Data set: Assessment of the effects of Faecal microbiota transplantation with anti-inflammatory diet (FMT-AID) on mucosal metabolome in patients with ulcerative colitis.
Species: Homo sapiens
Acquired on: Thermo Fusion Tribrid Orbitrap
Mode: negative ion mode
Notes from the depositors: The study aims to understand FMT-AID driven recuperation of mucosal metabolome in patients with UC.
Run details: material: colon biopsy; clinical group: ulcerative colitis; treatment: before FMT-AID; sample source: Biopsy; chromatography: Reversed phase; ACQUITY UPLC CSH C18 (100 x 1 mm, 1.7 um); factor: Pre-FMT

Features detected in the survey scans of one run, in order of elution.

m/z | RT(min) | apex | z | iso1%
146.923 | 4.58 | 3.0e4 | - | -
304.079 | 4.58 | 2.6e4 | - | -
149.024 | 4.58 | 2.5e4 | - | -
294.085 | 4.58 | 2.3e4 | - | -
241.083 | 4.58 | 1.8e4 | - | -
462.221 | 4.58 | 1.5e4 | - | -
359.871 | 4.58 | 1.1e4 | - | -
265.851 | 4.58 | 8.4e3 | - | -
163.061 | 4.58 | 7.1e3 | - | -
607.078 | 4.58 | 6.8e3 | - | -
280.104 | 4.58 | 6.0e3 | - | -
187.109 | 4.61 | 2.8e4 | - | -
277.060 | 4.61 | 2.3e4 | - | -
275.880 | 4.61 | 2.2e4 | - | -
231.045 | 4.61 | 1.5e4 | - | -
219.087 | 4.61 | 1.5e4 | - | -
208.934 | 4.61 | 1.1e4 | - | -
633.087 | 4.61 | 1.0e4 | - | -
161.936 | 4.61 | 1.0e4 | - | -
140.012 | 4.61 | 9.2e3 | - | -
146.046 | 4.61 | 8.5e3 | - | -
433.872 | 4.61 | 7.7e3 | - | -
100.004 | 4.61 | 7.7e3 | - | -
352.115 | 4.61 | 6.8e3 | - | -
222.985 | 4.61 | 6.7e3 | - | -
164.035 | 4.64 | 8.1e4 | - | -
394.112 | 4.64 | 3.1e4 | - | -
476.093 | 4.64 | 1.4e4 | - | -
447.192 | 4.64 | 1.2e4 | - | -
142.929 | 4.64 | 1.1e4 | - | -
231.135 | 4.64 | 8.3e3 | - | -
336.891 | 4.64 | 8.2e3 | - | -
191.056 | 4.64 | 8.1e3 | - | -
298.070 | 4.66 | 6.3e4 | - | -
205.072 | 4.66 | 4.2e4 | - | -
236.093 | 4.66 | 3.0e4 | - | -
201.124 | 4.66 | 1.5e4 | - | -
489.232 | 4.66 | 1.2e4 | - | -
271.076 | 4.66 | 1.1e4 | - | -
421.884 | 4.66 | 1.1e4 | - | -
443.866 | 4.66 | 1.1e4 | - | -
174.961 | 4.66 | 8.4e3 | - | -
302.172 | 4.66 | 8.0e3 | - | -
309.857 | 4.66 | 7.5e3 | - | -
356.831 | 4.66 | 7.5e3 | - | -
320.052 | 4.66 | 7.2e3 | - | -
595.142 | 4.69 | 7.1e4 | 1 | 22
611.137 | 4.69 | 2.8e4 | - | -
314.172 | 4.69 | 2.0e4 | - | -
389.069 | 4.69 | 1.0e4 | - | -
199.098 | 4.69 | 9.1e3 | - | -
306.919 | 4.69 | 8.0e3 | - | -
147.045 | 4.69 | 7.7e3 | - | -
452.923 | 4.69 | 7.0e3 | - | -
225.088 | 4.72 | 5.5e4 | - | -
91.013 | 4.72 | 4.6e4 | - | -
103.920 | 4.72 | 7.8e3 | - | -
158.893 | 4.72 | 7.5e3 | - | -
576.864 | 4.72 | 7.1e3 | - | -
135.902 | 4.72 | 6.9e3 | - | -
174.981 | 4.72 | 6.4e3 | - | -
178.051 | 4.72 | 5.7e3 | - | -
309.109 | 4.75 | 6.9e4 | - | -
146.923 | 4.75 | 3.4e4 | - | -
353.896 | 4.75 | 2.9e4 | - | -
281.078 | 4.75 | 2.6e4 | - | -
488.178 | 4.75 | 2.4e4 | - | -
159.939 | 4.75 | 2.1e4 | - | -
673.079 | 4.75 | 2.0e4 | - | -
141.019 | 4.75 | 1.6e4 | - | -
296.114 | 4.75 | 1.6e4 | - | -
143.071 | 4.75 | 1.3e4 | - | -
226.928 | 4.75 | 1.3e4 | - | -
531.315 | 4.75 | 1.2e4 | - | -
406.091 | 4.75 | 1.1e4 | - | -
574.120 | 4.75 | 1.0e4 | - | -
403.145 | 4.75 | 8.8e3 | - | -
299.073 | 4.75 | 7.8e3 | - | -
231.871 | 4.75 | 6.7e3 | - | -
177.056 | 4.75 | 6.5e3 | - | -
261.851 | 4.78 | 1.8e4 | - | -
640.103 | 4.78 | 1.7e4 | - | -
449.588 | 4.78 | 1.5e4 | - | -
314.136 | 4.78 | 1.1e4 | - | -
90.773 | 4.78 | 1.0e4 | - | -
91.235 | 4.78 | 9.7e3 | - | -
174.961 | 4.78 | 8.0e3 | - | -
155.071 | 4.78 | 7.1e3 | - | -
166.975 | 4.78 | 7.1e3 | - | -
192.014 | 4.78 | 7.0e3 | - | -
171.986 | 4.78 | 6.4e3 | - | -
257.914 | 4.81 | 3.0e4 | - | -
368.169 | 4.81 | 2.5e4 | - | -
211.061 | 4.81 | 2.3e4 | - | -
300.182 | 4.81 | 2.2e4 | - | -
156.067 | 4.81 | 2.0e4 | - | -
325.901 | 4.81 | 9.3e3 | - | -
185.043 | 4.81 | 7.9e3 | - | -
653.103 | 4.81 | 7.8e3 | - | -
232.935 | 4.81 | 6.5e3 | - | -
205.087 | 4.81 | 6.4e3 | - | -
90.908 | 4.81 | 6.2e3 | - | -
606.075 | 4.84 | 3.4e4 | - | -
410.195 | 4.84 | 3.4e4 | - | -
259.130 | 4.84 | 2.5e4 | - | -
89.026 | 4.84 | 2.0e4 | - | -
420.224 | 4.84 | 1.9e4 | - | -
623.244 | 4.84 | 1.7e4 | - | -
437.214 | 4.84 | 1.4e4 | - | -
536.211 | 4.84 | 1.4e4 | - | -
412.192 | 4.84 | 1.1e4 | - | -
282.036 | 4.84 | 1.0e4 | - | -
175.061 | 4.84 | 9.8e3 | - | -
445.105 | 4.84 | 9.7e3 | - | -
237.908 | 4.84 | 9.0e3 | - | -
232.932 | 4.84 | 7.7e3 | - | -
330.899 | 4.84 | 6.7e3 | - | -
84.990 | 4.84 | 6.5e3 | - | -
153.019 | 4.87 | 2.1e4 | - | -
187.061 | 4.87 | 1.2e4 | - | -
112.988 | 4.87 | 1.1e4 | - | -
90.997 | 4.87 | 1.1e4 | - | -
154.975 | 4.87 | 9.4e3 | - | -
304.097 | 4.87 | 7.9e3 | - | -
173.118 | 4.87 | 7.4e3 | - | -
195.066 | 4.87 | 6.5e3 | - | -
404.016 | 4.90 | 4.6e4 | - | -
464.250 | 4.90 | 4.4e4 | - | -
184.916 | 4.90 | 3.4e4 | - | -
387.025 | 4.90 | 3.1e4 | - | -
481.241 | 4.90 | 2.5e4 | - | -
245.114 | 4.90 | 2.5e4 | - | -
345.178 | 4.90 | 2.5e4 | - | -
277.119 | 4.90 | 2.0e4 | - | -
506.201 | 4.90 | 1.4e4 | - | -
369.861 | 4.90 | 1.1e4 | - | -
188.888 | 4.90 | 6.3e3 | - | -
286.091 | 4.93 | 5.3e4 | - | -
454.222 | 4.93 | 2.1e4 | - | -
221.103 | 4.93 | 1.4e4 | - | -
88.040 | 4.93 | 1.4e4 | - | -
159.030 | 4.93 | 1.2e4 | - | -
348.061 | 4.93 | 1.1e4 | - | -
449.179 | 4.93 | 9.9e3 | - | -
145.942 | 4.93 | 6.7e3 | - | -
254.991 | 4.96 | 1.2e4 | - | -
109.029 | 4.96 | 6.0e3 | - | -
431.120 | 4.99 | 6.7e4 | 1 | 19
146.923 | 4.99 | 3.5e4 | - | -
307.891 | 4.99 | 2.3e4 | - | -
218.982 | 4.99 | 2.3e4 | - | -
477.125 | 4.99 | 1.5e4 | - | -
211.084 | 4.99 | 1.2e4 | - | -
387.225 | 4.99 | 1.1e4 | - | -
237.930 | 4.99 | 9.6e3 | - | -
390.874 | 4.99 | 8.5e3 | - | -
169.051 | 4.99 | 8.1e3 | - | -
248.919 | 4.99 | 5.6e3 | - | -
438.075 | 5.02 | 2.3e4 | - | -
457.586 | 5.02 | 1.6e4 | - | -
291.884 | 5.02 | 1.3e4 | - | -
479.190 | 5.02 | 1.1e4 | - | -
222.950 | 5.02 | 9.0e3 | - | -
168.067 | 5.02 | 8.7e3 | - | -
159.103 | 5.02 | 8.4e3 | - | -
240.903 | 5.02 | 8.1e3 | - | -
306.919 | 5.02 | 7.4e3 | - | -
458.078 | 5.02 | 7.0e3 | - | -
582.881 | 5.02 | 6.4e3 | - | -
388.065 | 5.05 | 7.4e4 | - | -
91.013 | 5.05 | 4.9e4 | - | -
430.231 | 5.05 | 3.5e4 | - | -
184.062 | 5.05 | 1.6e4 | - | -
657.322 | 5.05 | 1.5e4 | - | -
321.073 | 5.05 | 1.1e4 | - | -
139.004 | 5.05 | 1.0e4 | - | -
208.934 | 5.05 | 9.8e3 | - | -
304.526 | 5.05 | 9.3e3 | - | -
371.194 | 5.05 | 9.2e3 | - | -
385.868 | 5.05 | 9.0e3 | - | -
219.931 | 5.05 | 7.2e3 | - | -
549.088 | 5.08 | 7.1e4 | 1 | 22
335.891 | 5.08 | 6.7e4 | - | -
371.901 | 5.08 | 3.2e4 | - | -
727.400 | 5.08 | 2.5e4 | - | -
289.886 | 5.08 | 1.8e4 | - | -
376.067 | 5.08 | 1.6e4 | - | -
423.002 | 5.08 | 1.1e4 | - | -
112.023 | 5.08 | 8.5e3 | - | -
116.932 | 5.08 | 7.7e3 | - | -
427.859 | 5.08 | 6.4e3 | - | -
279.857 | 5.08 | 6.3e3 | - | -
618.086 | 5.08 | 5.8e3 | - | -
214.049 | 5.11 | 7.7e4 | - | -
112.999 | 5.11 | 2.3e4 | - | -
498.268 | 5.11 | 2.1e4 | - | -
288.157 | 5.11 | 1.1e4 | - | -
403.879 | 5.11 | 1.0e4 | - | -
143.935 | 5.11 | 9.9e3 | - | -
241.892 | 5.11 | 9.8e3 | - | -
283.913 | 5.11 | 9.3e3 | - | -
483.219 | 5.11 | 9.3e3 | - | -
396.891 | 5.11 | 7.5e3 | - | -
274.141 | 5.11 | 7.1e3 | - | -
272.967 | 5.11 | 5.1e3 | - | -
253.120 | 5.14 | 4.4e4 | - | -
318.113 | 5.14 | 2.8e4 | - | -
246.887 | 5.14 | 2.7e4 | - | -
269.114 | 5.14 | 2.3e4 | - | -
311.935 | 5.14 | 7.0e3 | - | -
147.045 | 5.14 | 7.0e3 | - | -
90.994 | 5.17 | 4.7e4 | - | -
189.077 | 5.17 | 4.1e4 | - | -
91.013 | 5.17 | 3.6e4 | - | -
251.104 | 5.17 | 1.3e4 | - | -
127.004 | 5.17 | 9.6e3 | - | -
112.972 | 5.17 | 8.8e3 | - | -
576.864 | 5.17 | 7.9e3 | - | -
183.066 | 5.17 | 6.2e3 | - | -
174.931 | 5.17 | 5.8e3 | - | -
132.075 | 5.17 | 5.8e3 | - | -
146.923 | 5.20 | 3.5e4 | - | -
199.025 | 5.20 | 8.2e3 | - | -
224.999 | 5.20 | 8.0e3 | - | -
295.104 | 5.20 | 7.9e3 | - | -
102.949 | 5.20 | 6.2e3 | - | -
178.051 | 5.20 | 6.0e3 | - | -
177.903 | 5.20 | 5.9e3 | - | -
176.039 | 5.23 | 3.7e4 | - | -
112.999 | 5.23 | 1.9e4 | - | -
426.022 | 5.23 | 1.3e4 | - | -
149.028 | 5.23 | 1.2e4 | - | -
154.996 | 5.23 | 9.1e3 | - | -
246.937 | 5.23 | 8.9e3 | - | -
174.960 | 5.23 | 8.2e3 | - | -
238.913 | 5.23 | 7.4e3 | - | -
68.996 | 5.23 | 6.9e3 | - | -
565.048 | 5.23 | 6.7e3 | - | -
214.072 | 5.23 | 5.8e3 | - | -
263.009 | 5.26 | 7.6e4 | - | -
119.947 | 5.26 | 2.6e4 | - | -
358.187 | 5.26 | 1.9e4 | - | -
118.933 | 5.26 | 1.3e4 | - | -
208.934 | 5.26 | 1.0e4 | - | -
121.944 | 5.26 | 1.0e4 | - | -
254.917 | 5.26 | 9.4e3 | - | -
163.061 | 5.26 | 8.7e3 | - | -
178.015 | 5.26 | 6.9e3 | - | -
203.087 | 5.26 | 5.9e3 | - | -
185.043 | 5.29 | 6.0e4 | - | -
450.088 | 5.29 | 4.8e4 | - | -
91.001 | 5.29 | 3.6e4 | - | -
202.033 | 5.29 | 2.9e4 | - | -
316.152 | 5.29 | 1.7e4 | - | -
247.014 | 5.29 | 1.5e4 | - | -
199.978 | 5.29 | 1.1e4 | - | -
458.226 | 5.29 | 1.0e4 | - | -
91.235 | 5.29 | 9.7e3 | - | -
588.110 | 5.32 | 6.8e4 | 1 | 24
90.994 | 5.32 | 3.6e4 | - | -
112.040 | 5.32 | 3.3e4 | - | -
221.093 | 5.32 | 2.1e4 | - | -
175.061 | 5.32 | 1.7e4 | - | -
245.114 | 5.32 | 1.2e4 | - | -
138.987 | 5.32 | 7.2e3 | - | -
153.056 | 5.32 | 7.0e3 | - | -
221.030 | 5.32 | 6.2e3 | - | -
167.033 | 5.35 | 3.3e4 | - | -
365.136 | 5.35 | 2.4e4 | - | -
213.038 | 5.35 | 1.9e4 | - | -
229.003 | 5.35 | 1.5e4 | - | -
235.020 | 5.35 | 1.3e4 | - | -
251.114 | 5.35 | 8.6e3 | - | -
280.104 | 5.35 | 6.0e3 | - | -
195.066 | 5.35 | 5.3e3 | - | -
339.058 | 5.38 | 9.4e4 | - | -
628.070 | 5.38 | 4.4e4 | - | -
348.005 | 5.38 | 3.2e4 | - | -
407.045 | 5.38 | 2.2e4 | - | -
238.054 | 5.38 | 1.5e4 | - | -
259.014 | 5.38 | 1.4e4 | - | -
197.043 | 5.38 | 1.1e4 | - | -
457.047 | 5.38 | 9.3e3 | - | -
201.077 | 5.38 | 7.7e3 | - | -
162.020 | 5.38 | 7.0e3 | - | -
198.041 | 5.38 | 6.8e3 | - | -
201.906 | 5.38 | 6.4e3 | - | -
333.041 | 5.41 | 8.6e4 | - | -
401.028 | 5.41 | 3.1e4 | - | -
394.011 | 5.41 | 2.7e4 | - | -
258.006 | 5.41 | 2.3e4 | - | -
274.996 | 5.41 | 1.9e4 | - | -
393.178 | 5.41 | 1.8e4 | - | -
305.018 | 5.41 | 8.5e3 | - | -
164.072 | 5.41 | 6.6e3 | - | -
583.360 | 5.44 | 3.5e4 | - | -
456.210 | 5.44 | 2.2e4 | - | -
272.162 | 5.44 | 1.6e4 | - | -
171.947 | 5.44 | 1.5e4 | - | -
84.990 | 5.44 | 6.3e3 | - | -
142.066 | 5.46 | 9.1e4 | - | -
497.189 | 5.46 | 7.3e4 | 1 | 29
277.065 | 5.46 | 4.1e4 | - | -
464.215 | 5.46 | 2.9e4 | - | -
513.341 | 5.46 | 1.3e4 | - | -
90.908 | 5.46 | 5.8e3 | - | -
295.128 | 5.49 | 9.0e3 | - | -
208.934 | 5.49 | 8.3e3 | - | -
195.052 | 5.52 | 7.6e4 | - | -
227.104 | 5.52 | 6.9e4 | - | -
400.198 | 5.52 | 4.5e4 | - | -
227.140 | 5.52 | 4.5e4 | - | -
257.984 | 5.52 | 4.2e4 | - | -
146.923 | 5.52 | 3.5e4 | - | -
230.965 | 5.52 | 2.9e4 | - | -
462.067 | 5.52 | 1.5e4 | - | -
259.076 | 5.52 | 1.2e4 | - | -
112.988 | 5.52 | 8.3e3 | - | -
433.872 | 5.52 | 7.1e3 | - | -
346.162 | 5.52 | 5.8e3 | - | -
249.038 | 5.55 | 2.8e4 | - | -
219.087 | 5.55 | 1.8e4 | - | -
302.136 | 5.55 | 1.6e4 | - | -
248.900 | 5.55 | 1.3e4 | - | -
291.045 | 5.55 | 8.2e3 | - | -
374.157 | 5.55 | 7.9e3 | - | -
466.052 | 5.55 | 7.7e3 | - | -
135.902 | 5.55 | 7.6e3 | - | -
174.981 | 5.55 | 7.1e3 | - | -
314.874 | 5.55 | 6.4e3 | - | -
689.074 | 5.55 | 6.3e3 | - | -
342.088 | 5.58 | 9.1e4 | - | -
219.051 | 5.58 | 5.8e4 | - | -
332.059 | 5.58 | 2.8e4 | - | -
167.046 | 5.58 | 1.7e4 | - | -
208.062 | 5.58 | 1.5e4 | - | -
125.024 | 5.58 | 1.3e4 | - | -
330.899 | 5.58 | 7.7e3 | - | -
277.877 | 5.58 | 7.5e3 | - | -
191.056 | 5.61 | 3.9e4 | - | -
667.093 | 5.61 | 3.7e4 | 1 | 25
112.999 | 5.61 | 1.7e4 | - | -
309.857 | 5.61 | 6.7e3 | - | -
192.050 | 5.64 | 4.9e4 | - | -
90.994 | 5.64 | 4.5e4 | - | -
161.082 | 5.64 | 4.4e4 | - | -
146.923 | 5.64 | 3.1e4 | - | -
140.035 | 5.64 | 1.8e4 | - | -
89.015 | 5.64 | 1.2e4 | - | -
379.051 | 5.64 | 1.2e4 | - | -
289.980 | 5.64 | 1.2e4 | - | -
629.074 | 5.64 | 1.1e4 | - | -
336.891 | 5.64 | 8.4e3 | - | -
196.062 | 5.64 | 8.2e3 | - | -
311.935 | 5.64 | 6.2e3 | - | -
275.032 | 5.67 | 4.3e4 | - | -
142.051 | 5.67 | 3.7e4 | - | -
320.012 | 5.67 | 1.8e4 | - | -
326.030 | 5.67 | 1.8e4 | - | -
148.044 | 5.67 | 1.2e4 | - | -
427.220 | 5.67 | 1.1e4 | - | -
222.950 | 5.67 | 1.0e4 | - | -
312.193 | 5.67 | 7.9e3 | - | -
388.000 | 5.67 | 7.5e3 | - | -
197.963 | 5.67 | 7.3e3 | - | -
291.099 | 5.70 | 2.9e4 | - | -
188.093 | 5.70 | 1.7e4 | - | -
330.167 | 5.70 | 1.1e4 | - | -
134.865 | 5.70 | 8.7e3 | - | -
163.897 | 5.70 | 8.6e3 | - | -
362.875 | 5.70 | 7.3e3 | - | -
127.004 | 5.70 | 7.2e3 | - | -
304.526 | 5.70 | 6.5e3 | - | -
91.013 | 5.73 | 4.7e4 | - | -
460.108 | 5.73 | 1.5e4 | - | -
314.172 | 5.73 | 1.4e4 | - | -
322.141 | 5.73 | 1.1e4 | - | -
220.062 | 5.73 | 1.1e4 | - | -
227.894 | 5.73 | 1.0e4 | - | -
229.156 | 5.73 | 9.8e3 | - | -
183.030 | 5.73 | 9.2e3 | - | -
174.960 | 5.73 | 8.8e3 | - | -
95.025 | 5.73 | 8.3e3 | - | -
368.890 | 5.73 | 7.3e3 | - | -
146.046 | 5.73 | 7.2e3 | - | -
508.205 | 5.76 | 2.4e4 | - | -
284.162 | 5.76 | 8.9e3 | - | -
176.035 | 5.76 | 8.6e3 | - | -
239.995 | 5.76 | 8.2e3 | - | -
221.030 | 5.76 | 7.8e3 | - | -
171.986 | 5.76 | 6.3e3 | - | -
172.007 | 5.79 | 4.6e4 | - | -
253.047 | 5.79 | 3.0e4 | - | -
229.029 | 5.79 | 2.6e4 | - | -
362.935 | 5.79 | 6.5e3 | - | -
196.005 | 5.82 | 5.3e4 | - | -
434.026 | 5.82 | 3.0e4 | - | -
204.030 | 5.82 | 2.9e4 | - | -
417.036 | 5.82 | 2.5e4 | - | -
212.995 | 5.82 | 2.4e4 | - | -
